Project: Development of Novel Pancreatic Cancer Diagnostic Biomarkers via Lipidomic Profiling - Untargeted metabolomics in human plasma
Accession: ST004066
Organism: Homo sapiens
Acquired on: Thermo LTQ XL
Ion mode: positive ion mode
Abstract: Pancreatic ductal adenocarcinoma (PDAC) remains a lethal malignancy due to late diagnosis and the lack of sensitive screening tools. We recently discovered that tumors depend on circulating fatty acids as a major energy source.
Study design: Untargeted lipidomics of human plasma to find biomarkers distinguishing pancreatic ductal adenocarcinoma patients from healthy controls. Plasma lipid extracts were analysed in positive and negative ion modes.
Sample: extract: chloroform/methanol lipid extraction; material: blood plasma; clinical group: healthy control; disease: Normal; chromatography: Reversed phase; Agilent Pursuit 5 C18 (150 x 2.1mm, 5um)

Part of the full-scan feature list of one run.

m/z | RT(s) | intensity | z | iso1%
121.122 | 22 | 5.0e7 | - | -
121.122 | 30 | 5.5e7 | - | -
121.122 | 35 | 5.3e7 | - | -
121.122 | 38 | 5.6e7 | - | -
62.068 | 38 | 7.5e5 | - | -
302.143 | 39 | 8.0e5 | - | -
121.122 | 45 | 5.2e7 | - | -
121.122 | 52 | 5.2e7 | - | -
121.122 | 60 | 6.9e7 | - | -
199.168 | 61 | 7.4e5 | - | -
62.068 | 62 | 8.6e5 | - | -
121.122 | 62 | 5.9e7 | - | -
80.947 | 64 | 1.9e6 | - | -
61.039 | 64 | 1.9e6 | - | -
144.101 | 64 | 1.4e6 | - | -
138.906 | 64 | 1.2e6 | - | -
162.112 | 65 | 1.3e6 | - | -
116.070 | 66 | 1.1e6 | - | -
301.140 | 68 | 1.0e7 | 1 | 17
203.052 | 69 | 9.9e6 | - | -
140.067 | 69 | 2.0e6 | - | -
216.922 | 69 | 1.1e6 | - | -
219.026 | 70 | 2.9e6 | - | -
281.171 | 70 | 2.2e6 | - | -
83.046 | 70 | 1.4e7 | - | -
118.086 | 70 | 4.8e6 | - | -
90.976 | 70 | 4.6e6 | - | -
83.021 | 70 | 2.6e6 | - | -
158.963 | 73 | 3.1e6 | - | -
226.951 | 73 | 2.5e6 | - | -
242.924 | 74 | 1.4e6 | - | -
317.114 | 74 | 2.3e6 | - | -
106.950 | 74 | 1.4e6 | - | -
135.002 | 75 | 1.4e6 | - | -
132.101 | 78 | 8.7e6 | - | -
166.085 | 78 | 3.3e6 | - | -
157.083 | 78 | 2.1e6 | - | -
245.135 | 80 | 2.6e6 | - | -
145.017 | 83 | 1.5e6 | - | -
399.243 | 83 | 1.2e6 | - | -
229.140 | 88 | 4.8e6 | - | -
207.158 | 88 | 4.2e6 | - | -
163.132 | 88 | 4.0e6 | - | -
185.114 | 88 | 2.6e6 | - | -
205.080 | 90 | 1.3e6 | - | -
359.202 | 90 | 2.6e6 | - | -
391.229 | 90 | 2.2e6 | - | -
122.125 | 95 | 3.9e6 | - | -
121.122 | 97 | 5.6e7 | - | -
103.111 | 97 | 2.5e7 | 1 | 7
61.064 | 97 | 1.6e7 | - | -
79.075 | 97 | 5.5e6 | - | -
405.244 | 97 | 1.2e6 | - | -
376.258 | 102 | 3.7e7 | 1 | 22
398.240 | 102 | 9.8e6 | 1 | 21
393.285 | 103 | 1.7e7 | 1 | 22
121.122 | 114 | 5.1e7 | - | -
286.143 | 117 | 1.2e6 | - | -
145.017 | 118 | 1.4e6 | - | -
121.122 | 121 | 5.2e7 | - | -
189.096 | 123 | 7.3e5 | - | -
432.237 | 124 | 1.4e6 | - | -
437.192 | 124 | 7.2e5 | - | -
83.046 | 128 | 8.7e5 | - | -
261.239 | 133 | 8.3e5 | - | -
260.236 | 134 | 4.5e6 | - | -
135.101 | 134 | 9.9e5 | - | -
121.122 | 138 | 4.8e7 | - | -
205.074 | 138 | 1.8e6 | - | -
199.168 | 146 | 1.0e6 | - | -
121.122 | 149 | 5.2e7 | - | -
303.231 | 155 | 7.0e5 | - | -
274.273 | 157 | 8.6e5 | - | -
121.122 | 163 | 4.9e7 | - | -
302.143 | 164 | 1.2e6 | - | -
199.168 | 166 | 8.6e5 | - | -
288.288 | 168 | 2.5e6 | - | -
281.171 | 170 | 1.0e7 | - | -
313.142 | 170 | 1.3e6 | - | -
259.189 | 172 | 2.3e7 | 1 | 15
276.216 | 172 | 2.0e6 | - | -
185.116 | 172 | 2.0e6 | - | -
282.174 | 172 | 1.2e6 | - | -
260.236 | 176 | 4.2e6 | - | -
149.023 | 176 | 2.5e6 | - | -
279.158 | 177 | 2.1e7 | 1 | 18
301.140 | 177 | 9.9e6 | 1 | 16
205.085 | 177 | 5.0e6 | - | -
393.310 | 183 | 2.7e7 | 1 | 25
415.292 | 183 | 1.5e6 | - | -
288.289 | 184 | 1.8e6 | - | -
290.283 | 186 | 4.9e6 | - | -
358.294 | 189 | 1.5e6 | - | -
199.169 | 196 | 7.8e7 | 1 | 14
287.221 | 196 | 5.6e7 | 1 | 18
309.202 | 196 | 2.9e7 | 1 | 17
304.247 | 196 | 2.7e7 | 1 | 17
111.116 | 196 | 1.8e7 | - | -
281.171 | 203 | 1.3e6 | - | -
302.143 | 203 | 1.3e6 | - | -
468.307 | 208 | 1.3e6 | - | -
542.322 | 209 | 2.1e6 | - | -
304.247 | 211 | 7.9e5 | - | -
104.114 | 212 | 1.3e6 | - | -
135.101 | 212 | 6.9e5 | - | -
494.322 | 217 | 1.9e6 | - | -
568.337 | 224 | 1.2e6 | - | -
544.338 | 224 | 1.8e6 | - | -
316.320 | 226 | 1.3e6 | - | -
520.338 | 227 | 7.7e6 | 1 | 26
542.320 | 227 | 8.0e5 | - | -
214.252 | 230 | 1.4e6 | - | -
288.267 | 233 | 1.3e6 | - | -
281.171 | 234 | 7.1e5 | - | -
135.101 | 236 | 6.1e5 | - | -
518.319 | 237 | 1.5e6 | - | -
496.337 | 240 | 2.1e7 | 1 | 26
522.353 | 245 | 6.9e6 | 1 | 25
230.247 | 245 | 5.4e6 | 1 | 16
544.335 | 245 | 7.9e5 | - | -
318.314 | 248 | 1.5e6 | - | -
316.320 | 248 | 1.7e6 | - | -
365.301 | 249 | 1.8e6 | - | -
480.343 | 250 | 1.2e6 | - | -
256.262 | 251 | 5.3e6 | - | -
325.309 | 251 | 4.6e6 | 1 | 22
343.319 | 251 | 2.9e6 | - | -
280.161 | 252 | 1.6e6 | - | -
510.353 | 253 | 9.9e5 | - | -
301.140 | 254 | 3.6e6 | - | -
482.359 | 254 | 1.2e6 | - | -
282.278 | 256 | 2.9e6 | - | -
228.231 | 257 | 5.0e6 | - | -
270.278 | 257 | 1.2e6 | - | -
346.273 | 257 | 9.7e5 | - | -
281.171 | 261 | 6.6e5 | - | -
283.273 | 262 | 7.1e6 | 1 | 16
337.281 | 262 | 2.2e6 | - | -
104.114 | 263 | 7.2e5 | - | -
546.351 | 264 | 5.6e6 | 1 | 26
524.368 | 266 | 1.1e7 | 1 | 28
298.309 | 268 | 6.0e6 | 1 | 19
242.247 | 271 | 1.1e6 | - | -
281.171 | 272 | 6.1e5 | - | -
270.278 | 272 | 6.3e6 | 1 | 18
292.260 | 272 | 1.0e6 | - | -
413.265 | 278 | 9.5e6 | 1 | 26
284.294 | 278 | 5.1e6 | - | -
306.276 | 278 | 2.4e6 | - | -
424.341 | 278 | 3.5e6 | 1 | 25
391.283 | 279 | 2.7e7 | 1 | 26
149.023 | 279 | 1.9e6 | - | -
473.316 | 281 | 1.8e6 | - | -
310.309 | 282 | 6.2e6 | - | -
371.315 | 282 | 4.5e6 | - | -
332.291 | 282 | 3.4e6 | - | -
393.296 | 282 | 2.1e6 | - | -
381.296 | 283 | 1.4e6 | - | -
312.325 | 284 | 3.9e6 | - | -
298.309 | 284 | 1.8e6 | - | -
256.262 | 286 | 2.2e7 | 1 | 18
244.262 | 287 | 8.0e5 | - | -
336.325 | 289 | 2.5e6 | - | -
365.312 | 290 | 7.4e5 | - | -
311.304 | 290 | 9.7e6 | 1 | 19
312.325 | 290 | 1.2e6 | - | -
104.114 | 291 | 4.8e5 | - | -
325.309 | 294 | 3.7e5 | - | -
326.340 | 297 | 1.3e7 | 1 | 23
209.051 | 297 | 3.4e5 | - | -
298.309 | 300 | 9.7e6 | 1 | 20
270.278 | 300 | 2.6e6 | - | -
320.291 | 301 | 1.4e6 | - | -
195.035 | 302 | 5.5e5 | - | -
301.140 | 302 | 3.2e6 | 1 | 18
352.356 | 302 | 8.3e5 | - | -
312.325 | 303 | 9.1e5 | - | -
281.171 | 303 | 6.8e5 | - | -
360.322 | 308 | 1.1e7 | 1 | 22
675.674 | 309 | 2.0e6 | 1 | 52
338.341 | 309 | 3.1e7 | 1 | 24
435.358 | 310 | 1.1e7 | 1 | 25
457.340 | 310 | 2.4e6 | - | -
323.234 | 310 | 9.6e5 | - | -
407.384 | 314 | 1.9e6 | - | -
340.356 | 314 | 5.7e6 | 1 | 24
301.140 | 315 | 4.4e6 | - | -
391.283 | 315 | 1.2e6 | - | -
366.321 | 315 | 1.1e6 | - | -
205.085 | 315 | 1.4e6 | - | -
280.161 | 315 | 1.2e6 | - | -
284.294 | 316 | 2.3e7 | 1 | 20
149.023 | 317 | 8.4e5 | - | -
298.309 | 319 | 8.8e5 | - | -
340.320 | 320 | 6.3e5 | - | -
157.083 | 322 | 4.1e5 | - | -
199.168 | 324 | 3.8e5 | - | -
372.292 | 327 | 5.4e5 | - | -
195.035 | 327 | 4.9e5 | - | -
400.341 | 331 | 1.2e6 | - | -
308.293 | 331 | 1.2e6 | - | -
281.171 | 331 | 9.5e5 | - | -
209.051 | 331 | 4.6e5 | - | -
429.371 | 335 | 1.5e6 | - | -
242.283 | 335 | 6.9e6 | - | -
83.046 | 335 | 5.9e5 | - | -
243.286 | 337 | 1.2e6 | - | -
340.356 | 338 | 1.2e6 | - | -
366.371 | 340 | 1.1e6 | - | -
675.541 | 343 | 2.0e6 | 1 | 42
302.143 | 345 | 3.9e5 | - | -
258.278 | 346 | 2.6e7 | 1 | 19
442.352 | 349 | 2.1e6 | 1 | 26
701.556 | 349 | 1.8e6 | 1 | 42
426.356 | 355 | 1.2e6 | - | -
302.143 | 355 | 5.1e5 | - | -
536.429 | 355 | 4.6e5 | - | -
149.023 | 356 | 4.9e5 | - | -
209.051 | 358 | 4.7e5 | - | -
689.557 | 359 | 6.5e5 | - | -
368.351 | 361 | 3.6e5 | - | -
780.552 | 367 | 9.4e5 | 1 | 46
494.564 | 372 | 3.6e5 | - | -
280.161 | 372 | 2.2e5 | - | -
301.140 | 372 | 7.3e5 | - | -
756.552 | 373 | 2.5e5 | - | -
663.451 | 375 | 3.9e5 | - | -
703.572 | 377 | 2.5e6 | 1 | 41
806.565 | 382 | 5.2e5 | 1 | 44
379.352 | 386 | 3.5e6 | 1 | 20
494.564 | 386 | 3.1e5 | - | -
782.567 | 388 | 6.9e5 | 1 | 48
759.570 | 395 | 4.0e5 | - | -
758.566 | 396 | 9.4e5 | - | -
185.092 | 400 | 4.4e5 | - | -
143.045 | 401 | 2.7e5 | - | -
784.583 | 401 | 2.2e5 | - | -
259.281 | 402 | 5.5e5 | - | -
259.189 | 402 | 4.8e5 | - | -
272.294 | 402 | 3.0e5 | - | -
808.582 | 410 | 6.0e5 | 1 | 49
259.189 | 411 | 6.7e5 | - | -
784.581 | 412 | 8.2e5 | 1 | 47
792.587 | 412 | 3.8e5 | - | -
818.603 | 412 | 3.3e5 | - | -
742.571 | 415 | 8.7e5 | 1 | 48
768.587 | 417 | 1.6e6 | 1 | 51
301.140 | 417 | 2.9e6 | 1 | 15
281.171 | 417 | 5.6e5 | - | -
772.582 | 417 | 3.7e5 | - | -
279.158 | 418 | 3.0e6 | 1 | 19
259.189 | 418 | 9.1e5 | - | -
205.085 | 418 | 5.4e5 | - | -
149.022 | 418 | 2.9e5 | - | -
794.603 | 418 | 4.2e5 | - | -
731.604 | 420 | 3.7e5 | - | -
834.597 | 422 | 2.1e5 | - | -
761.586 | 427 | 3.4e5 | - | -
760.583 | 428 | 6.6e5 | - | -
135.101 | 434 | 1.2e5 | - | -
810.597 | 434 | 5.4e5 | 1 | 54
272.294 | 436 | 6.0e5 | - | -
280.161 | 436 | 1.9e5 | - | -
259.189 | 437 | 4.6e5 | - | -
259.266 | 440 | 1.8e5 | - | -
787.601 | 441 | 3.6e5 | - | -
786.598 | 443 | 7.0e5 | - | -
115.014 | 445 | 1.8e5 | - | -
143.045 | 446 | 3.8e5 | - | -
259.281 | 450 | 3.5e5 | - | -
302.143 | 451 | 4.8e5 | - | -
157.083 | 451 | 3.3e5 | - | -
309.202 | 451 | 3.0e5 | - | -
421.399 | 456 | 2.5e5 | - | -
812.613 | 457 | 3.7e5 | - | -
481.515 | 458 | 4.3e5 | - | -
480.512 | 460 | 1.2e6 | - | -
143.045 | 463 | 4.3e5 | - | -
149.023 | 465 | 4.8e5 | - | -
279.158 | 466 | 4.5e6 | - | -
157.083 | 466 | 3.9e5 | - | -
301.140 | 466 | 3.8e6 | 1 | 16
205.085 | 466 | 8.4e5 | - | -
309.202 | 466 | 3.6e5 | - | -
195.035 | 467 | 3.7e5 | - | -
280.161 | 468 | 7.6e5 | - | -
391.283 | 468 | 3.1e5 | - | -
759.634 | 474 | 6.7e5 | 1 | 46
785.650 | 476 | 2.8e5 | - | -
143.045 | 477 | 5.3e5 | - | -
788.613 | 481 | 3.6e5 | - | -
785.650 | 484 | 3.3e5 | - | -
811.666 | 488 | 5.0e5 | - | -
270.314 | 494 | 6.2e6 | 1 | 18
157.083 | 494 | 5.0e5 | - | -
309.202 | 494 | 4.2e5 | - | -
309.202 | 499 | 3.9e5 | - | -
149.023 | 499 | 5.5e5 | - | -
209.051 | 501 | 6.4e5 | - | -
280.161 | 501 | 7.4e5 | - | -
205.085 | 502 | 9.4e5 | - | -
286.309 | 503 | 2.0e7 | 1 | 19
279.158 | 503 | 5.0e6 | - | -
259.189 | 503 | 1.3e6 | - | -
799.665 | 517 | 4.9e5 | - | -
508.543 | 521 | 1.9e6 | 1 | 39
301.140 | 532 | 7.2e6 | - | -
281.171 | 533 | 1.5e6 | - | -
302.143 | 534 | 1.3e6 | - | -
309.202 | 534 | 6.3e5 | - | -
185.092 | 534 | 1.2e6 | - | -
143.045 | 534 | 7.8e5 | - | -
157.083 | 534 | 7.3e5 | - | -
83.046 | 536 | 1.4e6 | - | -
463.446 | 540 | 6.2e6 | 1 | 27
788.669 | 543 | 2.3e5 | - | -
787.665 | 545 | 4.9e5 | - | -
813.682 | 547 | 7.2e5 | 1 | 55
122.125 | 548 | 4.2e5 | - | -
195.035 | 548 | 3.1e5 | - | -
149.023 | 568 | 4.7e5 | - | -
122.125 | 577 | 3.7e5 | - | -
801.682 | 583 | 4.6e5 | - | -
122.125 | 584 | 3.8e5 | - | -
259.253 | 594 | 4.5e5 | - | -
149.023 | 600 | 5.2e5 | - | -
279.158 | 603 | 4.7e6 | 1 | 16
258.278 | 603 | 3.2e6 | - | -
205.085 | 603 | 8.8e5 | - | -
157.083 | 603 | 7.4e5 | - | -
536.575 | 603 | 5.5e5 | - | -
413.265 | 607 | 4.1e5 | - | -
259.238 | 611 | 4.4e5 | - | -
413.265 | 617 | 4.1e5 | - | -
815.699 | 626 | 4.3e5 | - | -
122.125 | 631 | 3.6e5 | - | -
259.254 | 636 | 4.3e5 | - | -
413.264 | 648 | 4.3e5 | - | -
149.023 | 667 | 5.3e5 | - | -
157.078 | 754 | 6.5e5 | - | -
413.265 | 757 | 2.8e5 | - | -
157.082 | 759 | 6.9e5 | - | -
100.998 | 769 | 3.0e5 | - | -
157.067 | 778 | 3.2e5 | - | -
100.998 | 778 | 2.7e5 | - | -
413.265 | 782 | 3.0e5 | - | -
122.125 | 785 | 3.4e5 | - | -
100.998 | 793 | 2.9e5 | - | -
157.082 | 800 | 7.2e5 | - | -
533.524 | 805 | 1.1e6 | 1 | 32
157.078 | 815 | 7.5e5 | - | -
90.976 | 819 | 3.6e5 | - | -
157.082 | 833 | 7.3e5 | - | -
122.125 | 835 | 4.1e5 | - | -
157.079 | 841 | 6.8e5 | - | -
90.976 | 842 | 3.8e5 | - | -
157.067 | 851 | 3.4e5 | - | -
157.079 | 859 | 6.8e5 | - | -
157.067 | 871 | 3.5e5 | - | -
301.140 | 872 | 1.1e7 | 1 | 17
157.083 | 872 | 7.7e5 | - | -
309.202 | 882 | 9.6e5 | - | -
157.082 | 889 | 8.2e5 | - | -
413.265 | 889 | 5.4e5 | - | -
90.976 | 889 | 3.7e5 | - | -
157.079 | 892 | 7.6e5 | - | -
122.125 | 898 | 3.3e5 | - | -
157.067 | 906 | 3.3e5 | - | -
157.083 | 906 | 7.4e5 | - | -
90.976 | 907 | 3.1e5 | - | -
157.067 | 927 | 3.2e5 | - | -
671.572 | 938 | 2.9e5 | - | -
100.998 | 947 | 2.9e5 | - | -
100.998 | 953 | 2.8e5 | - | -
122.125 | 954 | 3.4e5 | - | -
122.125 | 959 | 3.2e5 | - | -
90.976 | 967 | 3.4e5 | - | -
157.082 | 970 | 7.3e5 | - | -
157.078 | 974 | 7.1e5 | - | -
157.067 | 981 | 3.2e5 | - | -
157.083 | 984 | 7.3e5 | - | -
157.067 | 991 | 3.2e5 | - | -
122.125 | 997 | 3.9e5 | - | -
157.079 | 1003 | 7.1e5 | - | -
100.998 | 1017 | 3.3e5 | - | -
157.083 | 1026 | 7.4e5 | - | -
157.077 | 1033 | 7.5e5 | - | -
281.171 | 1035 | 2.2e6 | - | -
185.092 | 1035 | 1.8e6 | - | -
143.045 | 1035 | 1.2e6 | - | -
195.035 | 1035 | 6.9e5 | - | -
115.014 | 1035 | 5.0e5 | - | -
466.532 | 1039 | 2.2e6 | 1 | 28
226.950 | 1051 | 2.7e6 | - | -
83.046 | 1052 | 5.2e6 | - | -
90.976 | 1052 | 2.7e6 | - | -
158.963 | 1052 | 2.6e6 | - | -
157.083 | 1052 | 7.5e5 | - | -
118.122 | 1052 | 5.5e5 | - | -
145.016 | 1060 | 2.1e7 | - | -
